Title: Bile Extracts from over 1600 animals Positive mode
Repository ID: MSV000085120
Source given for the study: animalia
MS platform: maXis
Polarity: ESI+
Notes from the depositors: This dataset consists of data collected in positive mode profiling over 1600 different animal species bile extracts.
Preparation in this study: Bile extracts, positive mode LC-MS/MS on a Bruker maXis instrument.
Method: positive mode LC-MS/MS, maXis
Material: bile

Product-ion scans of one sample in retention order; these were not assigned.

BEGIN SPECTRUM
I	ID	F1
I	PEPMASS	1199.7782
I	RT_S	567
peak_mz	rel_int
226.9535	4
270.9461	2
447.9216	2
488.8775	2
498.9060	2
725.5446	2
793.5394	2
1197.7155	5
1197.7799	8
1199.7802	100
END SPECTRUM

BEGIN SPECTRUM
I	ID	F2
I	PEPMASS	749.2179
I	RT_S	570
peak_mz	rel_int
200.9520	7
216.9244	5
226.9527	8
270.9766	3
301.0662	3
355.0628	2
356.0771	4
361.0207	4
373.0956	2
749.2171	100
END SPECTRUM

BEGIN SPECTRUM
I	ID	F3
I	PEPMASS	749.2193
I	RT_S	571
peak_mz	rel_int
135.0030	2
158.9617	3
167.0569	2
200.9521	4
216.9220	6
226.9499	10
270.9358	3
270.9772	5
361.0302	3
749.2180	100
END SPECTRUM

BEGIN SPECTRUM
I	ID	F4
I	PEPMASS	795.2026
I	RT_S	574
peak_mz	rel_int
135.0000	5
158.9586	7
200.9522	9
216.9211	6
226.9514	15
387.0764	4
542.4854	8
543.4880	5
666.4790	7
795.2081	100
END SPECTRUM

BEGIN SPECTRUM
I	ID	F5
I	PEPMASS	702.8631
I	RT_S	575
peak_mz	rel_int
158.9630	23
184.0733	100
185.0779	6
226.9512	79
293.0651	4
294.9381	7
362.9253	6
645.3912	5
END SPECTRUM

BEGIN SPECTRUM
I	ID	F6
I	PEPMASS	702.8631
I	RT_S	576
peak_mz	rel_int
158.9336	4
158.9627	20
184.0714	100
200.9516	10
226.8739	4
226.9515	84
361.0743	4
362.9190	6
END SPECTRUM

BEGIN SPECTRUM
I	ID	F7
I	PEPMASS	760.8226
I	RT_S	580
peak_mz	rel_int
158.9635	26
200.9539	14
216.9200	67
218.9191	17
226.9519	100
244.9706	9
294.9411	9
319.0946	8
352.8988	19
420.8905	12
END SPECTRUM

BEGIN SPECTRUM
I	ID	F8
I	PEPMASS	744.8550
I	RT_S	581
peak_mz	rel_int
135.0000	16
200.9514	100
216.9206	12
226.9512	21
270.9788	18
336.9172	13
361.0594	6
404.9045	14
472.8959	8
582.7997	6
END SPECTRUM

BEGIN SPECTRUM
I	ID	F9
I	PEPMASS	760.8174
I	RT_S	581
peak_mz	rel_int
158.9628	26
184.0764	13
200.9464	15
216.9228	50
218.9071	8
226.9493	100
319.0782	8
336.9211	7
352.8573	14
352.8961	16
END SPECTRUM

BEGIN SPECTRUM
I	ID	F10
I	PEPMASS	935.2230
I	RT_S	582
peak_mz	rel_int
931.2262	79
932.2263	100
933.2242	66
935.2255	14
END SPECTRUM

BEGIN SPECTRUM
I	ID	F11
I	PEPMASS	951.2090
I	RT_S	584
peak_mz	rel_int
433.0715	46
434.0743	14
435.0721	13
467.0912	32
468.1008	17
507.0990	17
541.1196	100
542.1241	49
543.1158	32
615.1351	29
END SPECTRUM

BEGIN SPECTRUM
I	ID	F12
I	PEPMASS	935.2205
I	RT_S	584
peak_mz	rel_int
930.2352	4
931.2259	73
932.2249	100
933.2249	64
935.2256	12
END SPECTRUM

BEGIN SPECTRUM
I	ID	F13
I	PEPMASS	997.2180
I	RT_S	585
peak_mz	rel_int
226.9521	29
433.0664	51
434.0707	29
467.0961	31
541.1189	100
542.1160	35
543.1197	30
929.2272	66
930.2357	50
931.2212	52
END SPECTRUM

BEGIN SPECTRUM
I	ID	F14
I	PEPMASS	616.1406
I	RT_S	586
peak_mz	rel_int
167.0540	10
239.0929	10
240.0910	11
241.0855	11
287.0011	13
301.0503	11
357.0616	19
358.0619	12
359.0572	9
616.1394	100
END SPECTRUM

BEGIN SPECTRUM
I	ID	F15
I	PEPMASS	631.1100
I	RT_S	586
peak_mz	rel_int
158.9040	5
158.9573	29
176.9756	6
200.9524	15
218.9100	5
226.9494	100
286.9277	6
293.0668	7
498.9176	6
631.1096	30
END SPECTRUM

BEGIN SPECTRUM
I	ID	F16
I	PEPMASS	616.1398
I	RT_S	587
peak_mz	rel_int
167.0528	10
239.0924	15
241.0911	11
287.0032	10
299.0558	9
301.0576	12
356.0720	10
357.0688	17
358.0587	8
616.1387	100
END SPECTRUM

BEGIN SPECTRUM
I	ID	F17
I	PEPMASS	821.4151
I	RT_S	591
peak_mz	rel_int
158.9580	7
200.9521	5
216.9073	7
226.9504	26
352.8936	7
685.2980	6
685.3388	15
685.4354	100
686.4399	43
687.4496	14
END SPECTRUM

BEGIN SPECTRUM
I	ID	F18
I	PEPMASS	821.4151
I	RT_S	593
peak_mz	rel_int
158.9451	9
158.9674	23
200.9514	10
216.9221	21
226.9509	40
352.9011	16
685.3538	25
685.4387	100
686.4521	40
687.4456	16
END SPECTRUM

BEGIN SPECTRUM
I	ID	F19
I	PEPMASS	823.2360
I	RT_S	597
peak_mz	rel_int
158.9624	2
200.9485	5
218.9211	3
226.9518	13
294.9401	2
299.0617	2
352.8880	2
685.4379	7
686.4373	4
823.2334	100
END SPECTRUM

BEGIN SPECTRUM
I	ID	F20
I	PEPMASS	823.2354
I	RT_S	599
peak_mz	rel_int
158.9635	3
200.9479	3
216.9187	3
226.9506	9
300.0588	2
362.9302	2
430.8944	2
685.4380	7
686.4340	2
823.2358	100
END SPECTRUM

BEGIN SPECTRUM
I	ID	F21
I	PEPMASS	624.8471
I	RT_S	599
peak_mz	rel_int
134.9991	9
158.9650	22
200.9530	15
216.9202	36
218.9252	8
226.9498	42
539.9769	16
540.0084	15
622.0291	100
623.0345	20
END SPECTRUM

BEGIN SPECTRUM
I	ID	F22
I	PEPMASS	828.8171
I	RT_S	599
peak_mz	rel_int
158.9654	13
216.9215	36
226.9498	100
352.9021	23
362.9346	15
420.8905	14
825.2378	52
826.2305	58
827.2003	25
827.2366	33
END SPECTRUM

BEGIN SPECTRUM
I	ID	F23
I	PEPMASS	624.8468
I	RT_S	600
peak_mz	rel_int
158.9612	19
200.9533	17
216.9233	37
218.9304	10
226.9462	31
340.3589	8
477.9836	10
540.0079	20
622.0239	100
623.0555	16
END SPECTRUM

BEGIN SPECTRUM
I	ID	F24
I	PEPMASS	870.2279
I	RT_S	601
peak_mz	rel_int
158.9617	9
200.9520	16
226.9475	48
270.9804	7
294.9468	6
326.8936	6
362.9264	11
387.0768	6
430.9105	7
870.2302	100
END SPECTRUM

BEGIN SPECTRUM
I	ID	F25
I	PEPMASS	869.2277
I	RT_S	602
peak_mz	rel_int
158.9615	10
200.9526	11
218.9217	6
226.9481	39
270.9807	7
294.9408	5
336.9265	7
362.9248	13
430.9261	6
869.2251	100
END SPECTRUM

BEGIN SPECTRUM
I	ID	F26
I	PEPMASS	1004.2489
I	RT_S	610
peak_mz	rel_int
158.9626	2
216.9014	1
226.9463	5
336.9308	1
355.0636	1
357.0732	1
362.9249	2
430.9323	1
725.5566	1
1004.2512	100
END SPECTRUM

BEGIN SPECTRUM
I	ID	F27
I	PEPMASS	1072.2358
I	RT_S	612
peak_mz	rel_int
467.1010	23
507.0886	33
541.1206	100
542.1208	38
543.1182	36
615.1331	26
1003.2585	42
1004.2537	48
1005.2413	34
1006.2431	22
END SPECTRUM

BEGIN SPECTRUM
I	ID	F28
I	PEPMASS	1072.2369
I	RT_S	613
peak_mz	rel_int
467.1017	28
507.0895	41
541.1186	100
542.1202	56
543.1177	41
615.1421	30
616.1373	24
1003.2504	47
1004.2444	47
1005.2445	54
END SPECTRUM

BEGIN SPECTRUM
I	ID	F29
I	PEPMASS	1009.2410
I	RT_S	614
peak_mz	rel_int
1004.2526	8
1005.2440	91
1006.0659	5
1006.2451	100
1007.2455	65
1009.2468	12
END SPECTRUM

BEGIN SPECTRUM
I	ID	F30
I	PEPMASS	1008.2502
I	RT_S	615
peak_mz	rel_int
226.9519	4
1003.2631	4
1004.1204	8
1004.2478	61
1005.2485	100
1006.2480	75
1008.2497	19
END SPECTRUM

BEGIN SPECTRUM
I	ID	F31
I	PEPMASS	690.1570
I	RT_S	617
peak_mz	rel_int
158.9624	20
184.0666	16
200.9506	13
216.9220	32
226.9476	37
355.0618	8
361.0284	9
362.0238	9
686.4327	8
690.1636	100
END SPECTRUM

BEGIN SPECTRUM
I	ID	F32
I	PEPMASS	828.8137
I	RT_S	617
peak_mz	rel_int
158.9578	17
216.9226	32
218.9183	12
226.9509	100
294.9311	10
319.0966	10
352.8995	16
354.8903	11
362.8976	10
420.8898	16
END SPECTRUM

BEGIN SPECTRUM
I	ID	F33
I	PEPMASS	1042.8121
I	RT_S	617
peak_mz	rel_int
158.9611	18
226.9510	100
294.9384	26
299.0569	17
355.0645	40
359.0214	15
362.9233	50
430.9077	50
498.8885	25
566.8991	24
END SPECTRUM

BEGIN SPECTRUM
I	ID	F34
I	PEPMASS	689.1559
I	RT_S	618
peak_mz	rel_int
184.0710	14
200.9523	9
216.9187	17
226.9513	19
359.0259	11
360.0297	10
361.0243	15
431.0785	12
686.4446	13
689.1567	100
END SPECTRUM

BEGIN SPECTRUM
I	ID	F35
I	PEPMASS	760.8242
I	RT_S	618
peak_mz	rel_int
158.9487	12
158.9623	18
200.9514	14
216.9226	43
218.9223	20
226.9491	100
294.9355	15
319.0882	11
352.8918	12
691.1563	10
END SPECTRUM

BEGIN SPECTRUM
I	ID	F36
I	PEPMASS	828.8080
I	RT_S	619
peak_mz	rel_int
158.9627	24
184.0715	10
200.9516	10
216.9220	53
226.9511	100
270.9731	9
319.0759	8
352.8980	13
420.8892	14
430.9027	10
END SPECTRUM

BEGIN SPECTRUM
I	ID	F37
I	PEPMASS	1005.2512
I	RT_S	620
peak_mz	rel_int
158.9591	5
226.9492	11
362.9285	5
430.9079	6
1003.2454	100
1005.2495	95
END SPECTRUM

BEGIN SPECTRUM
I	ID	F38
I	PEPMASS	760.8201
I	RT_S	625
peak_mz	rel_int
158.9626	49
200.9467	20
216.9213	64
218.9055	14
226.9508	100
294.9296	14
319.0922	14
352.8938	20
361.0831	12
420.8781	10
END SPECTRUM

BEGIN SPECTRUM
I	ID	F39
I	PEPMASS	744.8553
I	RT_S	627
peak_mz	rel_int
134.9971	12
158.9596	13
200.9498	100
226.9500	63
268.9440	12
270.9753	38
336.9268	36
378.8978	6
387.0826	9
404.8907	14
END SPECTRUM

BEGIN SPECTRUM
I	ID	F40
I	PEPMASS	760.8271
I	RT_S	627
peak_mz	rel_int
135.0020	14
158.9648	35
200.9476	30
216.9214	58
218.9200	21
226.9520	100
294.9324	7
352.8964	15
362.9310	7
387.0642	6
END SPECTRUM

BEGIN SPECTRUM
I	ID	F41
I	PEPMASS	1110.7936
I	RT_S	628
peak_mz	rel_int
158.9660	16
226.9521	100
270.9728	10
294.9429	15
362.9219	44
430.9038	39
498.8981	25
566.8736	26
634.8693	21
702.8705	9
END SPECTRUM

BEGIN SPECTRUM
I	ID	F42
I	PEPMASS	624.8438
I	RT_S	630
peak_mz	rel_int
158.9612	26
200.9501	14
216.9192	35
218.9171	12
226.9503	46
455.9850	8
478.0030	10
540.0020	17
622.0294	100
623.0427	13
END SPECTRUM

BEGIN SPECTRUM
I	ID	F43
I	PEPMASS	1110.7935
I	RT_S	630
peak_mz	rel_int
158.9614	24
226.9494	100
294.9340	12
362.9230	26
430.9158	59
431.9147	11
498.9032	33
566.8903	24
634.8677	25
702.8719	22
END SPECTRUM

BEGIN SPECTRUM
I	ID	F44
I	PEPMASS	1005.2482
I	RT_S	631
peak_mz	rel_int
158.9624	28
200.9481	24
226.9477	100
336.9229	12
362.9242	45
394.8807	12
404.9078	15
430.9141	45
1003.2319	23
1005.2480	38
END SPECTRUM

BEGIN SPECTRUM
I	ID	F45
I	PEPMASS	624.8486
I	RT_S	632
peak_mz	rel_int
158.9648	21
200.9512	25
216.8946	10
216.9223	32
218.9179	9
226.9495	38
540.0083	14
558.0103	12
622.0281	100
623.0229	10
END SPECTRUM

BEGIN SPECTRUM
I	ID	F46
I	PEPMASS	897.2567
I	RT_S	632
peak_mz	rel_int
158.9634	8
200.9537	8
216.9199	6
226.9494	39
352.8936	8
356.0704	5
362.9290	6
420.8852	7
430.9024	5
897.2531	100
END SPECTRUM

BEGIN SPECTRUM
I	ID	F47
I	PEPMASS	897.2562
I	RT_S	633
peak_mz	rel_int
158.9622	4
200.9514	4
216.9252	8
218.9201	5
226.9519	19
270.9703	5
352.8990	11
362.9261	7
420.8832	6
897.2548	100
END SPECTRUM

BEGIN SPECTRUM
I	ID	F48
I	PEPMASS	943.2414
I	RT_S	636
peak_mz	rel_int
158.9603	12
200.9551	8
226.9510	64
227.9509	7
270.9753	18
362.9201	21
404.8990	9
430.9122	9
447.9085	7
943.2446	100
END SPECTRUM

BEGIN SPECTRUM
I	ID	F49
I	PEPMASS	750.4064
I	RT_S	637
peak_mz	rel_int
135.0014	13
158.9615	10
216.9196	8
226.9485	17
709.2450	10
709.3806	100
710.3822	50
711.2902	9
711.3816	48
712.3824	15
END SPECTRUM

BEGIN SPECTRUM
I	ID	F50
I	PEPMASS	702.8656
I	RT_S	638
peak_mz	rel_int
158.9635	30
184.0712	34
200.9521	4
226.9502	100
227.9545	6
362.9202	7
END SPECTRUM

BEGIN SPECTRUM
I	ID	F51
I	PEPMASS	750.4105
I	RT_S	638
peak_mz	rel_int
135.0042	5
158.9666	5
226.9503	11
709.2147	5
709.3825	100
710.3868	48
711.3774	57
712.3795	14
750.4041	4
END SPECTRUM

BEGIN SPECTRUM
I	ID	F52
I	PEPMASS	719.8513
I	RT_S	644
peak_mz	rel_int
158.9632	28
200.9549	20
226.9490	100
227.9436	9
242.9496	9
243.9408	13
244.9757	14
310.9266	12
310.9934	8
447.9178	9
END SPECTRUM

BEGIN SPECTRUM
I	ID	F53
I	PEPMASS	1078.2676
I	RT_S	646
peak_mz	rel_int
135.0062	8
158.9630	13
200.9546	10
226.9501	76
336.9334	12
362.9241	15
370.8940	8
430.9106	17
498.8540	8
1078.2727	100
END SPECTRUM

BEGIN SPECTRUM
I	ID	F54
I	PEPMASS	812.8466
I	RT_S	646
peak_mz	rel_int
134.9983	18
158.9644	24
184.0702	16
200.9502	100
216.9219	14
226.9524	76
270.9789	50
319.0794	12
336.9206	32
474.9171	11
END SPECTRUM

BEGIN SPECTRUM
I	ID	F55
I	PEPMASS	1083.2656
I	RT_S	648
peak_mz	rel_int
1078.2662	21
1079.2672	93
1080.2662	100
1081.2682	72
1083.2686	17
END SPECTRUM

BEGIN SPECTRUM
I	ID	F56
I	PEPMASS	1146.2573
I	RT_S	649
peak_mz	rel_int
467.1040	25
541.1201	100
542.1187	71
543.1168	33
581.1108	36
615.1356	32
1077.2715	50
1078.2642	56
1079.2659	46
1080.2559	28
END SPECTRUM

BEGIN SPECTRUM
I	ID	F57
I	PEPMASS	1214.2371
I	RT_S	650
peak_mz	rel_int
226.9489	13
430.9062	14
541.1159	16
1077.2648	88
1078.1444	14
1078.2716	100
1079.2687	96
1080.2697	52
1081.2679	31
1082.2747	12
END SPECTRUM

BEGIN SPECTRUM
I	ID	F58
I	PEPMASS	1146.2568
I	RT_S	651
peak_mz	rel_int
226.9518	22
467.0992	24
541.1185	100
542.1221	49
543.1117	33
581.1083	30
615.1360	38
1077.2684	40
1078.2719	41
1079.2778	28
END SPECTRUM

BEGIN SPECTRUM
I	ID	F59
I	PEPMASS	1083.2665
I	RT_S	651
peak_mz	rel_int
226.9479	4
1078.2676	18
1079.0786	6
1079.2670	86
1080.2683	100
1081.2675	73
1083.2633	15
END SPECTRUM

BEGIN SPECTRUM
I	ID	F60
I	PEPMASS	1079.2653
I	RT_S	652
peak_mz	rel_int
226.9505	4
1077.2686	95
1079.2693	100
END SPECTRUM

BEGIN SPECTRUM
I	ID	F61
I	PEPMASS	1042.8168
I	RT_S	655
peak_mz	rel_int
158.9604	8
226.9512	100
294.9370	11
362.9294	66
430.9175	84
431.9279	9
498.8932	22
566.8709	22
634.8857	9
702.8656	17
END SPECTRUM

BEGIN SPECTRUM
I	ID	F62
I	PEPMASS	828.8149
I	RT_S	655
peak_mz	rel_int
158.9667	22
200.9517	12
216.9263	23
218.9274	11
226.9522	100
270.9713	9
352.9011	13
354.8995	9
362.9303	17
420.8842	22
END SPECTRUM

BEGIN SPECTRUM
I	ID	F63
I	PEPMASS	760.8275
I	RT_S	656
peak_mz	rel_int
134.9987	7
158.9636	30
200.9493	26
216.9226	30
218.9136	12
226.9499	100
270.9878	8
319.0896	11
336.9247	8
352.8843	17
END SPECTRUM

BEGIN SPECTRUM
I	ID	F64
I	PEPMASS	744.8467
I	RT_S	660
peak_mz	rel_int
135.0018	29
158.9663	17
200.9048	10
200.9520	100
226.9504	44
268.9343	7
270.9769	28
336.9286	34
404.1000	7
406.9460	9
END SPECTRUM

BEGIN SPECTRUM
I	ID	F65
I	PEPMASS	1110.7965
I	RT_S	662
peak_mz	rel_int
158.9581	13
226.9508	100
294.9315	14
362.9210	59
430.8606	11
430.9109	67
498.8864	29
566.8829	20
634.8713	18
702.8693	15
END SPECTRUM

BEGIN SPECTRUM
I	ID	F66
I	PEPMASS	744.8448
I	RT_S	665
peak_mz	rel_int
134.9950	10
158.9623	19
200.9516	100
226.9508	42
269.9868	10
270.9764	51
294.9323	12
336.9268	24
404.9226	9
472.8811	7
END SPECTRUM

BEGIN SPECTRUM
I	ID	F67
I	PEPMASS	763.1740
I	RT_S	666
peak_mz	rel_int
158.9635	7
200.9502	11
216.9174	11
218.9211	8
225.0416	6
226.9483	45
239.0952	7
294.9310	6
352.9007	8
763.1727	100
END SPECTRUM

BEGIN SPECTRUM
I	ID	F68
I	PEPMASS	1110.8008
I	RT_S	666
peak_mz	rel_int
158.9621	14
226.9491	100
362.9252	63
430.9156	75
498.8561	17
498.8968	45
500.9084	11
566.8851	42
634.8595	16
702.8567	13
END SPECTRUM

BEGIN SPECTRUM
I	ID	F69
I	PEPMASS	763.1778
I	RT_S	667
peak_mz	rel_int
158.9608	17
200.9525	10
216.9181	9
225.0439	8
226.9518	41
270.9755	16
301.0609	9
352.8979	10
361.0250	8
763.1842	100
END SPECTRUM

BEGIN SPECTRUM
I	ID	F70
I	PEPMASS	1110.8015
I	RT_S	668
peak_mz	rel_int
158.9621	13
226.9488	100
362.8438	12
362.9252	77
430.9164	100
498.8974	50
566.8942	22
634.8658	16
702.8612	14
770.8430	13
END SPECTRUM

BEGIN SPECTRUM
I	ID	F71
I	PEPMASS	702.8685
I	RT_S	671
peak_mz	rel_int
158.9642	29
184.0730	11
226.9504	100
294.9330	5
362.9296	9
END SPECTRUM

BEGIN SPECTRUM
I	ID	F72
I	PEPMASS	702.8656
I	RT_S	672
peak_mz	rel_int
158.9630	19
184.0710	12
226.9508	100
362.9224	6
END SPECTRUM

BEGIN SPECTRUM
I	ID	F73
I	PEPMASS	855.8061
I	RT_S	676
peak_mz	rel_int
134.9997	11
226.9516	100
311.9219	11
312.0103	12
319.0853	11
362.9128	16
362.9321	15
380.9489	11
430.9220	11
447.8977	10
END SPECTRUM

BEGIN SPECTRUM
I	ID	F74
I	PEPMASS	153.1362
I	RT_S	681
peak_mz	rel_int
96.0820	6
111.0890	11
125.1040	7
137.1212	5
153.1361	100
END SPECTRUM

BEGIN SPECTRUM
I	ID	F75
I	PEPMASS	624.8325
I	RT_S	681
peak_mz	rel_int
158.9632	18
200.9517	12
216.9238	9
218.9173	9
226.9435	28
540.0059	15
621.9524	15
622.0330	100
622.9991	9
623.0384	13
END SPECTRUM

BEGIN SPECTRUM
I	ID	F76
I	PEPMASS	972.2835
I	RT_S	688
peak_mz	rel_int
158.9624	16
226.9494	100
294.9358	13
362.9230	57
430.8489	7
430.9123	56
498.8582	6
498.8951	16
566.8915	15
972.2845	11
END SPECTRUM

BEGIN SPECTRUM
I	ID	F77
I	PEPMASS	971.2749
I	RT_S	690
peak_mz	rel_int
158.9599	8
200.9536	6
226.9482	100
294.9319	15
361.0703	6
362.9236	42
430.8630	10
430.9158	41
498.8966	17
566.8924	13
END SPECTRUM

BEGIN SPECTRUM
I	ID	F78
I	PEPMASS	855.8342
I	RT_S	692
peak_mz	rel_int
135.0026	13
158.9641	11
200.9487	19
226.9493	100
243.9405	10
294.9398	18
311.9298	14
362.9252	16
379.9187	11
447.9149	12
END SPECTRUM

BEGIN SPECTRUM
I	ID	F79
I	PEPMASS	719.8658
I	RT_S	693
peak_mz	rel_int
158.9626	28
176.0678	13
200.9470	9
226.9502	100
243.9451	35
244.9701	7
309.9811	6
355.0845	7
430.9183	9
450.9495	5
END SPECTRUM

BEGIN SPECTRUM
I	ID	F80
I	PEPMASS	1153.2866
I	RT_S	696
peak_mz	rel_int
226.9538	4
1151.2854	97
1153.2903	100
END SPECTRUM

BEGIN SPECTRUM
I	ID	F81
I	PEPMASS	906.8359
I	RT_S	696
peak_mz	rel_int
158.9636	6
226.9503	100
227.9532	10
294.9380	14
361.0679	6
362.9209	36
430.9134	31
498.8944	8
END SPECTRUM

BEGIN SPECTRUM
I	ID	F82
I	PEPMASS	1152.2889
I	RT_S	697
peak_mz	rel_int
226.9513	3
299.0604	3
300.0624	2
355.0694	4
356.0683	3
371.0998	2
373.0685	2
373.1036	2
430.0894	3
1152.2894	100
END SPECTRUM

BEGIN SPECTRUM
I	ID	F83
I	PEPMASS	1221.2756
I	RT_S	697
peak_mz	rel_int
467.1038	35
541.1197	100
542.1221	56
543.1268	39
655.1334	47
657.1382	27
1151.2916	24
1152.3003	50
1153.2958	33
1154.3003	32
END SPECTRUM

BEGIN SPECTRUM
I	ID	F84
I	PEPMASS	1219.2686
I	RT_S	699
peak_mz	rel_int
467.1014	48
541.1166	100
542.1101	42
543.1201	27
615.1375	34
655.1321	53
1151.2732	29
1152.2705	34
1153.2881	36
1154.2776	27
END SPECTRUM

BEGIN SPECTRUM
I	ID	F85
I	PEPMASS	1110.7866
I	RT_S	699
peak_mz	rel_int
226.9475	70
239.0891	15
294.9367	15
362.8986	36
362.9237	55
430.9124	100
498.9017	47
566.8881	30
634.8869	23
702.8468	15
END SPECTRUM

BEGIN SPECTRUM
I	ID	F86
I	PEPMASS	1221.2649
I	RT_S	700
peak_mz	rel_int
226.9451	36
467.1006	23
541.1182	100
542.1142	58
543.1156	31
615.1336	29
655.1271	37
1151.2816	48
1152.2679	28
1153.2698	30
END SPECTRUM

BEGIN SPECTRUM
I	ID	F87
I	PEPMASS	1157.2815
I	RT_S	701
peak_mz	rel_int
226.9478	20
362.9308	8
474.9428	8
1152.2980	25
1153.1406	11
1153.2793	79
1154.0895	7
1154.2823	100
1155.2771	68
1157.2728	14
END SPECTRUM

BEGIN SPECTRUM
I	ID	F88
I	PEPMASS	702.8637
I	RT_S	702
peak_mz	rel_int
158.9623	30
184.0721	13
226.9486	100
294.9418	6
362.9211	5
END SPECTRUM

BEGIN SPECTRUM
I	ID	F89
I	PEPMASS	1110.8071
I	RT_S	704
peak_mz	rel_int
158.9585	11
226.9496	93
270.9763	11
294.9393	27
362.9238	50
430.9113	100
498.9045	49
566.8843	33
634.8843	23
702.8182	15
END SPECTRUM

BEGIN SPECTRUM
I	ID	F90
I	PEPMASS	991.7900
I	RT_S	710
peak_mz	rel_int
158.9695	20
226.9493	100
243.9365	15
270.9699	14
362.9292	18
430.9261	25
447.8990	20
448.0305	13
515.8848	13
989.2119	14
END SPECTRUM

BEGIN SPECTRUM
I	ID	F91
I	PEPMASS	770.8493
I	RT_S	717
peak_mz	rel_int
158.9611	16
226.9502	100
294.9348	7
362.9220	12
430.9124	8
END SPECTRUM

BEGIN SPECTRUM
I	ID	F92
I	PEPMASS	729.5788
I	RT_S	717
peak_mz	rel_int
158.9610	11
226.9535	37
319.0849	26
320.0872	15
361.2286	100
362.2408	24
387.0783	13
685.4424	15
686.4304	24
729.5708	50
END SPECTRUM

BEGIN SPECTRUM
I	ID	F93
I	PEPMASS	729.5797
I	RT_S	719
peak_mz	rel_int
158.9667	15
226.9535	49
319.0930	29
343.2146	13
361.2314	100
362.2373	29
593.2799	16
685.4188	27
686.4135	18
729.5732	64
END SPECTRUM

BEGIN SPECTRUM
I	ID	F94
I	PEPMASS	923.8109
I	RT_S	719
peak_mz	rel_int
158.9614	15
226.9476	100
243.9441	14
294.9415	16
312.0403	8
362.9222	20
379.8943	10
387.0816	10
430.9107	25
447.8884	11
END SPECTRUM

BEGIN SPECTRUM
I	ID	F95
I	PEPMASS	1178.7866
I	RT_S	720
peak_mz	rel_int
226.9497	83
294.9319	16
362.9233	57
430.9157	100
498.8896	41
566.8437	18
566.8941	62
634.8627	26
702.8740	24
770.8608	30
END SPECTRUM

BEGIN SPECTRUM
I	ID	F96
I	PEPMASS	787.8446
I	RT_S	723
peak_mz	rel_int
134.9998	16
158.9598	12
176.0620	12
200.9464	15
226.9495	100
243.9402	25
244.9769	10
319.0858	13
362.9273	23
447.8849	11
END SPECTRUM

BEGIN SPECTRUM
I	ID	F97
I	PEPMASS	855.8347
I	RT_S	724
peak_mz	rel_int
158.9601	13
226.9502	100
243.9433	14
294.9359	11
336.9145	10
362.9271	19
379.9132	9
430.8776	8
447.9040	10
515.8963	8
END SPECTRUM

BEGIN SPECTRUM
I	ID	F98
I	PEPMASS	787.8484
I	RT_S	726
peak_mz	rel_int
158.9572	22
184.0743	8
200.9553	10
226.9497	100
243.9391	21
270.9807	9
294.9301	12
311.9285	9
380.9509	11
430.9171	7
END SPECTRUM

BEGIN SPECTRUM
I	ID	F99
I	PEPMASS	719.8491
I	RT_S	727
peak_mz	rel_int
107.9678	12
135.0014	21
158.9653	41
174.9493	13
200.9483	16
226.9500	100
242.9366	9
243.9428	38
244.9714	10
387.0370	9
END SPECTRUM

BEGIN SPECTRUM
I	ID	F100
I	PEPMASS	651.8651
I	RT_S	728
peak_mz	rel_int
107.9660	16
135.0004	6
141.0096	7
158.9595	23
176.0638	7
200.9526	10
226.9508	100
243.9342	24
252.9704	6
310.9157	6
END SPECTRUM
